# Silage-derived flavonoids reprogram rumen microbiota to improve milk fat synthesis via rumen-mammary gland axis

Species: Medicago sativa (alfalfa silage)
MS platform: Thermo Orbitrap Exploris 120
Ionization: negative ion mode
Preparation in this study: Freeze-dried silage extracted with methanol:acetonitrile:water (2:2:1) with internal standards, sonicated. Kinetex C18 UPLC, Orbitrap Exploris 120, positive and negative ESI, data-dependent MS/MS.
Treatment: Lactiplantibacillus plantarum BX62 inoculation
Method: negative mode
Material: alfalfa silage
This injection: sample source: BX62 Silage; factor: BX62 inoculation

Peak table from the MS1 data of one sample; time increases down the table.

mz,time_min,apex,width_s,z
779.419,4.89,2.5e6,7,1
389.180,4.89,1.3e6,8,-
565.267,4.89,1.2e6,11,-
583.210,4.89,1.1e6,4,-
446.892,4.89,1.1e6,8,-
511.399,4.89,1.0e6,4,1
795.413,4.90,3.6e6,8,1
411.131,4.90,2.3e6,8,1
229.180,4.90,2.3e6,4,1
376.261,4.90,2.1e6,3,1
399.273,4.90,2.0e6,3,1
465.320,4.90,1.5e6,3,1
825.426,4.90,1.4e6,8,-
343.284,4.90,1.1e6,6,-
661.357,4.90,1.0e6,5,1
812.403,4.90,1.0e6,8,-
389.162,4.90,9.9e5,8,-
225.185,4.91,5.3e6,3,1
417.263,4.91,1.9e6,3,1
444.895,4.91,1.1e6,9,-
269.211,4.91,3.7e6,4,1
622.539,4.91,2.0e6,2,1
406.271,4.91,1.7e6,3,-
194.905,4.91,1.4e6,8,-
480.308,4.92,2.3e6,5,-
412.305,4.92,1.3e6,3,-
363.252,4.93,2.7e6,3,1
385.269,4.93,2.6e6,3,1
257.211,4.93,1.4e6,3,-
462.905,4.93,1.1e6,10,-
451.341,4.94,2.3e6,3,1
375.229,4.94,1.2e6,4,-
424.950,4.94,1.0e6,8,-
633.270,4.95,1.9e6,3,1
811.400,4.96,4.1e6,9,-
750.386,4.96,3.0e6,2,1
444.278,4.96,2.7e6,6,1
487.927,4.96,1.5e6,8,-
487.319,4.96,1.0e6,3,-
563.430,4.96,2.2e6,3,1
460.908,4.96,1.9e6,9,-
458.911,4.96,1.7e6,9,-
485.930,4.96,1.5e6,8,-
291.196,4.96,1.4e6,6,-
601.408,4.96,1.3e6,7,-
585.414,4.96,1.3e6,5,1
314.224,4.96,1.2e6,3,-
519.891,4.96,1.1e6,8,-
643.435,4.96,1.0e6,5,-
605.440,4.97,3.5e6,12,1
375.183,4.97,2.7e6,10,1
364.284,4.97,1.6e6,2,-
400.261,4.97,1.4e6,3,1
479.337,4.97,1.3e6,3,-
599.408,4.97,1.2e6,3,1
641.418,4.97,1.1e6,8,1
404.193,4.97,1.0e6,4,-
576.438,4.97,9.8e5,4,-
798.371,4.98,1.6e6,4,1
647.378,4.98,1.3e6,5,1
213.185,4.99,6.7e6,3,1
607.254,4.99,6.4e6,3,1
501.943,4.99,1.6e6,5,-
623.249,4.99,1.4e6,2,1
521.888,4.99,1.4e6,8,-
391.178,4.99,1.1e6,10,-
341.268,5.00,2.4e6,3,1
313.273,5.00,1.5e6,3,-
413.289,5.00,7.2e6,2,1
507.306,5.00,2.0e6,3,1
535.903,5.00,1.9e6,4,-
494.869,5.00,1.7e6,7,-
499.946,5.00,1.6e6,5,-
533.907,5.00,1.5e6,5,-
467.336,5.00,1.3e6,3,1
679.433,5.00,1.3e6,2,1
764.366,5.00,1.2e6,2,-
608.459,5.00,1.2e6,7,-
537.900,5.00,1.2e6,4,-
389.245,5.01,7.9e6,3,1
508.885,5.01,2.0e6,9,-
480.287,5.01,1.7e6,3,-
506.888,5.01,1.5e6,5,-
496.866,5.01,1.4e6,8,-
476.921,5.01,1.3e6,5,-
525.334,5.01,1.3e6,2,-
337.310,5.01,1.2e6,3,-
587.430,5.02,4.1e6,4,1
329.187,5.02,4.0e6,4,1
489.357,5.02,3.8e6,2,1
474.924,5.02,2.0e6,5,-
356.206,5.02,1.8e6,4,-
472.927,5.02,1.6e6,9,-
510.882,5.02,1.5e6,9,-
748.370,5.02,1.5e6,2,1
492.872,5.02,1.3e6,9,-
373.204,5.02,1.2e6,5,-
440.962,5.02,1.0e6,7,-
631.492,5.02,3.8e6,2,1
398.326,5.02,3.5e6,4,1
356.279,5.02,2.2e6,4,-
312.254,5.02,1.4e6,3,-
1025.492,5.02,1.2e6,8,-
544.843,5.02,1.0e6,4,-
1183.524,5.03,5.3e6,3,1
440.279,5.03,2.1e6,3,1
569.298,5.03,1.9e6,9,-
717.172,5.03,1.7e6,3,-
865.495,5.03,1.4e6,10,1
733.378,5.03,1.4e6,5,1
715.174,5.03,1.2e6,3,-
471.294,5.04,6.6e6,4,1
729.188,5.04,1.2e6,3,-
412.269,5.04,6.4e6,5,1
869.481,5.04,5.1e6,4,1
377.140,5.04,4.8e6,3,1
763.149,5.04,1.2e6,4,-
731.187,5.04,1.2e6,3,-
765.147,5.04,1.1e6,4,-
749.134,5.04,1.1e6,3,-
369.263,5.05,6.8e6,4,1
627.235,5.05,3.1e6,7,1
782.376,5.05,2.1e6,4,1
278.235,5.05,1.8e6,3,-
428.300,5.05,1.5e6,4,-
751.131,5.05,1.2e6,3,-
589.518,5.06,7.1e6,4,1
1008.627,5.06,3.6e6,2,1
565.445,5.06,1.9e6,5,1
461.212,5.06,1.4e6,4,-
479.194,5.06,1.4e6,9,1
576.497,5.06,1.6e6,2,-
522.900,5.07,2.2e6,9,-
453.357,5.07,1.9e6,3,1
501.320,5.07,1.8e6,6,-
307.203,5.07,1.7e6,2,-
520.903,5.07,1.7e6,9,-
488.939,5.07,1.6e6,7,-
475.337,5.07,1.5e6,4,-
629.234,5.07,1.2e6,6,-
405.004,5.07,1.2e6,5,-
505.352,5.07,1.1e6,6,-
309.173,5.07,1.0e6,14,-
793.400,5.07,7.5e6,4,1
451.377,5.07,2.5e6,6,1
334.250,5.07,2.4e6,2,-
486.942,5.07,1.6e6,8,-
524.897,5.07,1.6e6,9,-
547.922,5.07,1.5e6,10,-
327.289,5.07,1.5e6,6,-
448.318,5.07,1.2e6,3,-
551.915,5.07,1.2e6,7,-
890.387,5.07,1.2e6,4,1
517.424,5.07,1.1e6,3,-
513.961,5.07,1.1e6,7,-
554.864,5.07,1.0e6,11,-
542.846,5.07,1.0e6,10,-
526.894,5.07,1.0e6,8,-
549.919,5.08,1.7e6,7,-
543.439,5.08,1.4e6,2,-
654.254,5.09,1.8e6,6,1
481.352,5.09,1.1e6,3,-
571.109,5.10,2.6e6,2,1
379.284,5.10,2.3e6,5,1
534.919,5.10,2.0e6,11,-
300.261,5.10,1.9e6,2,-
589.445,5.10,1.4e6,7,-
255.232,5.10,1.4e6,7,-
283.263,5.10,1.2e6,7,-
341.268,5.10,4.6e6,3,1
491.373,5.10,3.2e6,4,1
253.092,5.10,3.1e6,7,-
565.931,5.10,1.7e6,7,-
527.349,5.10,1.6e6,3,1
193.071,5.10,1.6e6,7,-
400.305,5.10,1.6e6,4,-
527.977,5.10,1.5e6,8,-
505.425,5.10,1.5e6,2,1
556.861,5.10,1.4e6,11,-
583.879,5.10,1.3e6,8,-
529.974,5.10,1.3e6,8,-
643.433,5.10,1.3e6,7,1
279.172,5.10,1.2e6,5,-
660.922,5.10,1.1e6,9,-
360.266,5.11,3.1e6,3,1
313.077,5.11,1.9e6,6,1
340.284,5.11,1.6e6,5,-
376.261,5.11,1.5e6,2,-
348.253,5.11,2.2e6,4,1
455.409,5.11,1.7e6,2,-
595.898,5.11,1.7e6,11,-
558.858,5.11,1.5e6,10,-
658.925,5.11,1.0e6,9,-
581.883,5.11,1.0e6,10,-
536.916,5.12,2.8e6,11,1
561.938,5.12,2.4e6,7,1
694.883,5.12,1.2e6,7,-
540.910,5.12,1.0e6,11,-
504.952,5.12,9.9e5,7,-
239.059,5.13,4.2e6,6,-
